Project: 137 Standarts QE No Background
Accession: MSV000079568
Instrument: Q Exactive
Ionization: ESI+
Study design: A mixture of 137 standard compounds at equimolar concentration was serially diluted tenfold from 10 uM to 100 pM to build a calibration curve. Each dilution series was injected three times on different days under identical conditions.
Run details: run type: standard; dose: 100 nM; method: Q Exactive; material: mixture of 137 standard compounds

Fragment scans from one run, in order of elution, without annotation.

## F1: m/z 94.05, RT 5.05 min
[80.0351,100]
[82.0144,84]
[91.0011,14]
[92.0001,57]

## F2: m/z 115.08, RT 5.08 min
[79.0546,6]
[92.0000,9]
[97.0652,100]
[100.9835,4]

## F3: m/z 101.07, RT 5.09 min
[83.0497,100]
[84.0894,5]
[98.0079,5]
[101.0711,20]

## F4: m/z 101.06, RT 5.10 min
[79.0817,3]
[83.0497,100]
[83.0861,11]
[89.0025,11]
[101.0602,55]

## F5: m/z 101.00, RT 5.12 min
[83.0497,100]
[83.0856,3]
[84.0894,3]
[87.0017,5]
[89.0023,19]
[98.0075,5]

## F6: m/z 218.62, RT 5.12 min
[97.9915,21]
[166.0830,73]
[172.9421,48]
[175.0871,100]
[184.0931,88]
[191.0586,13]
[203.1432,18]

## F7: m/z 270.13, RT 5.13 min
[136.1121,2]
[176.1432,39]
[184.0530,8]
[193.8160,2]
[194.0732,3]
[212.0838,60]
[252.0885,3]
[252.1148,100]

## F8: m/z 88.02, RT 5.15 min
[76.9987,24]
[85.0074,64]
[86.0068,97]
[88.0220,100]

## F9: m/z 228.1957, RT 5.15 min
[81.0704,37]
[83.0861,41]
[91.0547,7]
[93.0702,15]
[95.0860,100]
[97.0652,11]
[97.1018,36]
[105.0704,8]
[107.0858,10]
[109.1014,78]
[111.0805,10]
[111.1174,5]
[119.0861,16]
[123.1170,12]
[133.1012,22]
[135.1168,8]
[137.0956,7]
[147.1167,12]
[149.1324,12]
[151.1480,13]
[175.1480,79]
[193.1587,23]

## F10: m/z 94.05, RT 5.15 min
[80.0350,100]
[80.9456,15]
[82.0143,77]
[92.0002,27]

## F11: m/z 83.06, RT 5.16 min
[79.9160,6]
[80.0350,33]
[83.0609,100]

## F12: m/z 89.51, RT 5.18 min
[75.4967,5]
[77.9994,23]
[87.0046,100]
[87.5065,4]

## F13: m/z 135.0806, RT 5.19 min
[79.0549,32]
[83.0482,6]
[93.0705,35]
[95.0497,43]
[105.0450,7]
[107.0495,92]
[107.0858,100]
[135.0804,97]

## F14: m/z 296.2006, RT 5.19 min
[95.0862,3]
[109.1015,7]
[133.0648,26]
[145.0649,8]
[159.0804,100]
[173.0962,2]
[243.2353,1]
[255.1755,15]

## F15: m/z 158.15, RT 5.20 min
[83.0053,1]
[102.0918,24]
[106.9921,2]
[125.0022,2]
[158.1539,100]

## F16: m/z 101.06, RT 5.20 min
[83.0497,100]
[83.0864,3]
[89.0025,10]
[98.0075,3]
[101.0602,52]

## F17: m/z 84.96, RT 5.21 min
[76.3978,1]
[82.4768,2]
[84.9603,100]

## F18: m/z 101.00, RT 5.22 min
[82.0115,3]
[83.0498,100]
[84.0897,3]
[86.0042,3]
[87.0022,2]
[89.0025,19]
[89.9897,2]

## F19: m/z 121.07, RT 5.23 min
[86.0042,9]
[91.0547,10]
[93.0703,100]
[95.0495,5]

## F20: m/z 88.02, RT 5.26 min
[76.9985,22]
[83.0056,15]
[85.0075,13]
[86.0068,84]
[88.0220,100]

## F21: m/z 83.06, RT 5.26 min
[75.9109,7]
[80.0350,27]
[83.0609,100]

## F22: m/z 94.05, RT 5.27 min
[80.0348,100]
[82.0144,79]
[92.0001,57]
[92.0581,15]

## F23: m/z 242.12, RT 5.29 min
[97.0652,29]
[101.0424,13]
[114.0916,100]
[146.0633,9]

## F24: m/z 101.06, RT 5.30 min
[83.0497,100]
[83.0858,3]
[87.0019,3]
[89.0024,15]
[101.0601,55]

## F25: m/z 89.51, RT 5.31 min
[75.4966,5]
[77.9994,25]
[87.0046,100]
[87.5065,3]

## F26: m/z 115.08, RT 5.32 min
[79.0547,5]
[91.9485,5]
[97.0652,100]
[106.8649,4]

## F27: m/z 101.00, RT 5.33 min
[83.0497,100]
[84.0893,4]
[89.0025,12]
[98.0077,3]
[101.0034,3]

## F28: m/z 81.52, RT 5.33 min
[79.0185,100]
[79.0550,56]

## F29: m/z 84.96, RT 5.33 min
[84.9602,100]
[85.0288,14]
[85.0653,31]

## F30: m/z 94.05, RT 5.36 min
[80.0350,77]
[82.0143,100]
[82.9944,13]
[92.0000,20]

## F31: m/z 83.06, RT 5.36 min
[80.0350,24]
[83.0609,100]

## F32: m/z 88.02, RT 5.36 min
[76.9984,23]
[77.9379,13]
[85.0072,27]
[86.0071,94]
[88.0221,100]

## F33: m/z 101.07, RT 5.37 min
[83.0497,100]
[83.0861,3]
[84.0894,5]
[87.0021,3]
[89.0023,5]
[98.0078,5]
[101.0714,19]

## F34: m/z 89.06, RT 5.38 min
[77.9993,28]
[86.0074,2]
[87.0045,100]

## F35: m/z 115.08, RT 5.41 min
[79.0546,5]
[90.9486,4]
[91.9486,6]
[92.0002,5]
[97.0651,100]

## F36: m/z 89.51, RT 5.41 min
[75.4967,7]
[77.9993,26]
[87.0046,100]
[87.5056,3]

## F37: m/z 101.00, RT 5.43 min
[83.0497,100]
[84.0890,3]
[89.0024,20]
[90.0015,3]
[98.0077,3]
[101.0033,3]

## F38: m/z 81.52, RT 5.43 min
[79.0184,100]
[79.0547,60]

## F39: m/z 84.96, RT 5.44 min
[83.3534,2]
[84.9602,100]

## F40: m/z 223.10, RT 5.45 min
[125.1308,1]
[149.0233,100]
[177.0545,22]

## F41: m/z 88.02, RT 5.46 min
[76.9984,20]
[85.0072,17]
[86.0036,55]
[86.0070,93]
[88.0220,100]

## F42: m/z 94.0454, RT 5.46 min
[80.0350,100]
[82.0143,82]
[82.9950,8]
[91.0015,16]
[92.0001,13]
[94.0421,7]

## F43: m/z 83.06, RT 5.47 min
[75.0382,5]
[80.0348,11]
[83.0609,100]

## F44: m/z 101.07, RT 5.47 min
[79.8976,2]
[83.0497,100]
[83.0860,3]
[84.0893,2]
[89.0024,20]
[90.0014,3]
[98.0077,5]
[101.0714,17]

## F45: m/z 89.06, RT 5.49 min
[77.9993,28]
[87.0046,100]

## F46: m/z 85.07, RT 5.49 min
[84.9603,100]
[85.0289,15]
[85.0652,30]

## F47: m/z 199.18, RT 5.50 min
[81.0705,5]
[83.0859,15]
[97.1016,4]
[100.0762,63]
[111.1172,39]
[121.1010,5]
[123.1163,4]
[163.1483,5]
[199.1806,100]

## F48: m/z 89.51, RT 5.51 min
[75.4967,5]
[77.9994,16]
[86.5060,1]
[87.0046,100]
[87.5061,3]

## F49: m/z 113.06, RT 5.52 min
[90.0011,8]
[95.0497,53]
[95.0860,97]
[113.0599,100]

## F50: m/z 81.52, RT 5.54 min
[79.0184,100]
[79.0548,58]

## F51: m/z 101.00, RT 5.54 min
[83.0497,100]
[89.0025,23]
[98.0076,14]

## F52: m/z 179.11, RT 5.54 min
[130.0791,2]
[133.0648,5]
[150.9515,3]
[151.0753,15]
[155.9744,11]
[179.1067,100]

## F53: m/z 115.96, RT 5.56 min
[75.0266,80]
[88.0759,7]
[92.9484,28]
[93.0370,100]

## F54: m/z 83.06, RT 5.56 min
[80.0350,38]
[81.0332,6]
[83.0609,100]

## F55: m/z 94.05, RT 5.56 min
[80.0349,100]
[82.0144,82]
[91.0015,11]
[92.0000,18]

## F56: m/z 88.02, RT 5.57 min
[85.0076,17]
[86.0031,26]
[86.0069,100]
[88.0221,68]

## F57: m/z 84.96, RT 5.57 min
[84.9602,100]
[85.0291,17]
[85.0399,2]
[85.0652,36]

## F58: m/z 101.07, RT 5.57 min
[83.0497,100]
[83.0859,3]
[84.0897,3]
[89.0026,22]
[90.0014,3]
[98.0076,10]
[101.0712,14]

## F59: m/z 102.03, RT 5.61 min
[79.0185,100]
[84.0532,2]
[88.0007,2]
[88.0237,31]
[89.9464,2]

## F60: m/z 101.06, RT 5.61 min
[83.0497,100]
[84.0893,4]
[89.0025,14]
[101.0602,53]
